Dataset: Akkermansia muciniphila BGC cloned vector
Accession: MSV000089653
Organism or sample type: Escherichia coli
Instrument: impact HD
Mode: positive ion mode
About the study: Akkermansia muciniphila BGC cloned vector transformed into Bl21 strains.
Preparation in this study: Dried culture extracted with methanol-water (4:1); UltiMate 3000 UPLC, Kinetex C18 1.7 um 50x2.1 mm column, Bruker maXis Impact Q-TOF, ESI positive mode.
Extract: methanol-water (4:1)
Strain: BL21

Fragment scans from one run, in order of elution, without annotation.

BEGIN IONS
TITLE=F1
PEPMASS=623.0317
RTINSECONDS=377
289.943 5
331.953 10
351.962 6
393.971 18
413.977 12
415.972 13
455.987 17
457.983 6
475.993 18
477.990 30
540.005 82
541.009 9
558.016 29
623.032 100
END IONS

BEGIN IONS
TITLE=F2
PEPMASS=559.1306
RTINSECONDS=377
223.065 10
224.065 4
225.051 4
226.046 4
227.039 4
285.010 5
287.005 6
299.064 7
300.057 5
301.062 8
356.072 5
357.071 9
358.073 4
559.132 100
END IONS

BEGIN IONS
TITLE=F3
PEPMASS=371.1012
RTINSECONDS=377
73.047 8
91.057 7
167.055 13
266.999 22
268.978 24
281.050 11
283.032 11
285.010 100
286.010 30
287.006 8
299.062 45
300.059 16
303.022 17
369.299 13
END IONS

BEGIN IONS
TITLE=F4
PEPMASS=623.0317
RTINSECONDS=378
289.943 6
331.954 10
351.959 8
393.972 21
413.976 12
415.972 11
455.988 19
457.982 5
475.993 21
477.989 34
540.006 87
541.006 9
558.016 30
623.032 100
END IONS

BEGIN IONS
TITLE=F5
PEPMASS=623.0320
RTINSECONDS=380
331.954 10
351.960 5
353.957 6
393.969 22
413.978 12
415.973 12
455.988 19
457.983 6
475.994 22
477.990 31
540.006 90
541.006 12
558.016 33
623.032 100
END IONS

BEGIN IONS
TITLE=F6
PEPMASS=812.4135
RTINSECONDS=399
184.074 100
245.924 21
448.130 14
464.126 32
465.121 10
466.139 15
492.156 10
538.162 13
540.184 11
549.486 34
719.373 16
776.397 28
777.397 11
794.403 26
END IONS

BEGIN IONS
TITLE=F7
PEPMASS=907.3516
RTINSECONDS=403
549.487 3
734.466 2
907.350 100
END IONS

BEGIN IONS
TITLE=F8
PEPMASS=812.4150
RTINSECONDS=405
184.073 100
229.927 19
245.921 24
448.134 14
449.135 12
464.129 31
466.143 16
490.141 23
538.159 13
549.486 20
550.489 17
719.372 14
776.393 23
794.402 28
END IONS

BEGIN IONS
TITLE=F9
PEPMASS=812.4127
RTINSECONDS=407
184.074 100
229.931 15
245.923 17
448.133 11
464.130 21
465.126 11
466.144 15
490.143 11
538.165 14
540.175 12
549.488 28
776.399 16
794.405 23
795.409 12
END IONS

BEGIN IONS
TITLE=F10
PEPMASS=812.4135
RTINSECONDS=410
184.074 100
229.927 22
245.924 24
260.924 23
464.124 23
465.128 17
468.156 16
490.141 14
538.166 27
549.489 36
550.494 21
751.359 15
776.394 22
794.402 22
END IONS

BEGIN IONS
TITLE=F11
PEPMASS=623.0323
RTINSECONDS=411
289.943 6
331.955 11
351.960 6
393.971 19
413.978 11
415.972 11
455.988 14
475.994 17
477.990 31
478.986 4
540.006 74
541.012 8
558.016 28
623.032 100
END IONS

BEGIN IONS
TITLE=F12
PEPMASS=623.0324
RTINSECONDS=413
289.942 5
331.953 9
351.959 8
393.973 14
413.978 13
415.974 10
455.987 16
457.980 5
475.994 17
477.990 28
540.006 79
541.008 11
558.018 25
623.032 100
END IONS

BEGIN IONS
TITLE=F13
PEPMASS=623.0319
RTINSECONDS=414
331.954 10
351.960 6
393.970 14
413.979 9
415.972 9
455.988 12
457.982 4
475.993 14
477.989 31
540.005 75
541.006 10
558.017 23
559.019 5
623.032 100
END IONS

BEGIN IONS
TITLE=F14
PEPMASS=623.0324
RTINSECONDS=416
289.944 5
331.955 7
351.961 7
393.970 17
413.976 12
415.973 10
455.987 12
457.986 6
475.992 15
477.988 30
540.006 79
541.008 10
558.016 23
623.032 100
END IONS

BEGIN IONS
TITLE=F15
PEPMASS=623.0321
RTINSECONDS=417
289.942 7
331.954 13
351.961 8
393.970 20
413.978 11
415.974 14
455.986 19
475.994 18
477.988 35
540.006 86
541.007 12
558.016 30
559.020 6
623.032 100
END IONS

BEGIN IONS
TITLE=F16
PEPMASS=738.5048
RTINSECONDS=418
120.966 48
164.009 100
195.004 14
413.203 20
563.505 41
564.510 26
575.507 62
576.506 21
597.487 57
598.492 21
695.465 37
735.474 23
736.476 14
738.502 57
END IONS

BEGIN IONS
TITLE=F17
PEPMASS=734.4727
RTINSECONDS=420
120.967 24
164.009 44
185.988 13
355.283 10
413.207 23
478.230 11
563.504 67
564.503 42
575.504 24
576.506 13
597.483 46
598.493 11
695.464 19
734.472 100
END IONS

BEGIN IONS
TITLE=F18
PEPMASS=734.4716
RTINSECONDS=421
109.103 9
120.964 21
164.009 26
167.979 19
301.207 9
355.283 12
415.226 9
563.505 78
564.511 35
575.506 27
576.508 12
597.489 32
695.468 24
734.471 100
END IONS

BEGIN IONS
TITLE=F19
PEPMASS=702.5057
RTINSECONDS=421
223.063 64
225.045 23
285.009 50
299.061 58
355.070 100
356.073 42
357.070 18
359.028 47
360.030 21
371.102 34
429.084 19
549.485 36
561.484 57
562.488 26
END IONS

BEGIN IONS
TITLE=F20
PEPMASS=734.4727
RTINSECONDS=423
121.104 7
164.008 23
167.979 9
355.285 7
413.204 11
478.233 8
563.503 48
564.509 29
575.504 22
576.505 8
597.485 32
598.487 7
695.460 14
734.470 100
END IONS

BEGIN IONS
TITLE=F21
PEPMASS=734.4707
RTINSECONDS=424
120.966 17
164.009 33
185.992 7
299.200 9
325.272 8
478.235 8
563.505 63
564.505 21
575.504 25
591.534 7
597.484 25
598.483 7
695.461 18
734.474 100
END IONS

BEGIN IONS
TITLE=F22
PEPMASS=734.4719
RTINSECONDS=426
120.966 14
164.009 33
167.980 14
251.242 9
313.274 11
355.283 9
413.208 12
478.231 11
563.505 60
564.508 29
575.502 20
597.485 21
695.459 10
734.471 100
END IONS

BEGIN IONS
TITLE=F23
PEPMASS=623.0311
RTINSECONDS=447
289.946 5
331.953 9
335.220 10
351.958 7
393.971 14
413.975 10
415.972 10
455.987 18
475.994 18
477.988 29
540.006 81
541.010 10
558.018 27
623.032 100
END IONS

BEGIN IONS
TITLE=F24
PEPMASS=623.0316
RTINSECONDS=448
289.943 5
331.953 7
351.958 6
393.970 14
413.976 10
415.973 11
455.987 15
457.982 4
475.994 17
477.990 29
540.007 87
541.010 9
558.016 29
623.031 100
END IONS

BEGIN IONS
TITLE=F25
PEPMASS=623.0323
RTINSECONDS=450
289.943 5
331.955 9
353.958 5
393.971 15
413.976 11
415.972 9
455.989 12
457.983 5
475.995 15
477.991 29
540.006 84
541.006 8
558.018 26
623.032 100
END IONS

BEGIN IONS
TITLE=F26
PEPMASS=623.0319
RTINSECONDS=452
289.942 4
331.955 9
351.959 4
393.971 14
413.978 9
415.973 10
455.989 13
457.987 4
475.994 14
477.990 29
540.005 73
541.010 9
558.018 25
623.031 100
END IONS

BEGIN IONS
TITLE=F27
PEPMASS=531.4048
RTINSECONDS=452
85.102 7
105.001 100
345.209 14
END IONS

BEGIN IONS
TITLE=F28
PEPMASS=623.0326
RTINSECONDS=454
331.955 9
351.959 8
393.970 16
395.967 6
413.976 14
415.972 11
455.987 21
457.980 6
475.994 19
477.989 33
540.006 84
541.009 9
558.015 28
623.032 100
END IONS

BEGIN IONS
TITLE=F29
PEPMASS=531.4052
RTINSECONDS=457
105.001 100
196.992 14
END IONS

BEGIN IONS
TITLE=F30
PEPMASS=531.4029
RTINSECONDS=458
105.000 100
107.969 41
END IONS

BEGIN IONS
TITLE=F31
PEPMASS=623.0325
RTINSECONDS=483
289.944 6
331.954 13
351.960 7
393.970 17
413.976 10
415.976 9
455.988 16
475.997 17
477.990 33
540.004 100
541.006 9
558.017 21
620.441 6
623.031 98
END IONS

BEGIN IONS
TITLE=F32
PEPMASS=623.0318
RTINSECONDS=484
289.948 5
331.954 7
351.960 8
391.975 5
393.971 19
413.976 15
415.971 10
455.983 11
475.994 17
477.989 24
540.006 80
541.005 10
558.017 22
623.032 100
END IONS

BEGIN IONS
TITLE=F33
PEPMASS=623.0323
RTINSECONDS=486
289.943 6
331.958 12
351.959 9
393.969 23
413.973 10
415.972 10
455.989 16
475.996 8
477.987 34
540.006 80
541.007 16
558.017 20
559.022 8
623.029 100
END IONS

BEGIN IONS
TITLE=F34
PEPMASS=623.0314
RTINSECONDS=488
331.953 13
351.957 9
393.967 13
413.975 14
415.967 17
455.988 17
457.990 9
475.996 24
477.988 26
540.005 90
558.016 35
620.440 11
621.420 8
623.031 100
END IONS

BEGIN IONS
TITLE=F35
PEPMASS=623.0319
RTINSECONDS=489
204.974 6
331.956 15
393.972 16
413.985 9
415.972 8
455.984 16
475.992 22
477.990 28
540.005 83
541.006 12
558.019 30
620.442 8
621.424 8
623.031 100
END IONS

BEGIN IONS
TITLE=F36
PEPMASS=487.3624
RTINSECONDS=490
107.968 6
487.360 100
END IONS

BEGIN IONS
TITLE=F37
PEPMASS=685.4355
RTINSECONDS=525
685.435 100
END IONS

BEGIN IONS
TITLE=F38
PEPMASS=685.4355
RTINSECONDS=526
685.435 100
END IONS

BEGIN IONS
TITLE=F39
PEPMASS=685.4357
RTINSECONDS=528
685.436 100
END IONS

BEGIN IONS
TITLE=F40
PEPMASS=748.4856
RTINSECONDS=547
167.979 7
168.987 3
185.993 8
195.003 8
301.211 3
415.221 3
427.221 7
428.227 3
437.205 4
480.252 5
492.243 6
577.522 4
705.444 4
748.487 100
END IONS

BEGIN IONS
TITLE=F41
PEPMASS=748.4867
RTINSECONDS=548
167.979 12
185.990 4
195.001 7
313.213 3
415.218 4
427.223 6
428.217 4
470.261 3
480.244 3
492.247 11
611.501 3
705.438 3
709.371 4
748.487 100
END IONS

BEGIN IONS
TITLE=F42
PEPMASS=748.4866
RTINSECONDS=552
124.938 3
164.008 3
167.979 9
185.989 8
195.004 6
301.211 3
415.221 3
427.220 11
480.248 4
492.249 10
577.524 3
705.444 4
709.472 2
748.486 100
END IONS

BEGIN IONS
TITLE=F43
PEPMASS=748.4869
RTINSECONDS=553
164.009 4
167.980 8
185.991 5
195.004 6
226.952 3
301.212 5
415.222 5
427.219 6
480.245 3
492.242 9
493.251 3
589.520 2
705.442 4
748.486 100
END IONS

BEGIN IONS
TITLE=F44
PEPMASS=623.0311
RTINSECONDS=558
289.944 6
331.955 8
351.958 7
393.970 20
413.978 9
415.971 11
455.988 18
457.979 7
475.993 19
477.988 33
540.005 88
541.008 10
558.018 27
623.032 100
END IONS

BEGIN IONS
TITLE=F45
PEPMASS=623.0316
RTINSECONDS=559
289.943 6
331.953 12
351.959 7
393.971 18
413.978 11
415.971 13
455.986 16
457.986 6
475.992 21
477.988 30
540.007 79
541.010 11
558.015 26
623.031 100
END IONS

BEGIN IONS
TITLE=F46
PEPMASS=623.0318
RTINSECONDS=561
290.929 5
331.953 12
351.957 8
393.971 19
413.977 8
415.972 11
455.987 18
457.982 6
475.993 19
477.988 35
540.006 83
541.008 10
558.017 26
623.031 100
END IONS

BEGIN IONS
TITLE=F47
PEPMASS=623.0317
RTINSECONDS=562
289.943 5
331.956 8
351.959 7
393.971 19
413.979 13
415.972 10
455.988 15
457.982 7
475.994 18
477.990 31
540.006 76
541.008 9
558.014 27
623.032 100
END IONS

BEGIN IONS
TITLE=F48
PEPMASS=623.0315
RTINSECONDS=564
289.943 7
331.953 12
351.960 6
393.972 16
413.975 14
415.974 10
455.987 14
457.983 5
475.994 17
477.988 30
540.006 90
541.010 9
558.017 29
623.032 100
END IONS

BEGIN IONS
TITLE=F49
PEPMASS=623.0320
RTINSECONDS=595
289.943 6
331.953 10
351.959 6
393.971 18
413.977 11
415.972 13
455.986 15
457.982 5
475.994 18
477.990 31
540.006 84
541.011 11
558.016 26
623.034 100
END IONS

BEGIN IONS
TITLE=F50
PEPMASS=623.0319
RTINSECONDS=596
289.943 6
331.954 12
351.960 10
393.971 21
413.977 13
415.970 11
455.988 18
457.984 5
475.994 19
477.989 32
540.005 85
541.008 10
558.017 31
623.033 100
END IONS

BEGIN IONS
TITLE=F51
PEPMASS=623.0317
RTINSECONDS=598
289.943 5
331.954 12
351.962 7
393.971 18
413.977 13
415.971 12
455.987 17
457.983 5
475.994 18
477.989 31
540.006 84
541.008 10
558.016 28
623.032 100
END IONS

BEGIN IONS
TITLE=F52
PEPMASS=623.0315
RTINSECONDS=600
289.943 6
331.954 10
351.960 7
393.970 21
413.977 12
415.973 12
455.988 18
457.982 5
475.993 21
477.989 29
540.006 91
541.009 11
558.017 30
623.032 100
END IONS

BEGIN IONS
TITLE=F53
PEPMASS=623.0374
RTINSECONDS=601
289.947 8
331.957 11
351.961 7
393.973 22
413.979 12
415.977 12
455.991 18
457.988 7
475.998 18
477.994 34
540.011 92
541.013 9
558.023 29
623.037 100
END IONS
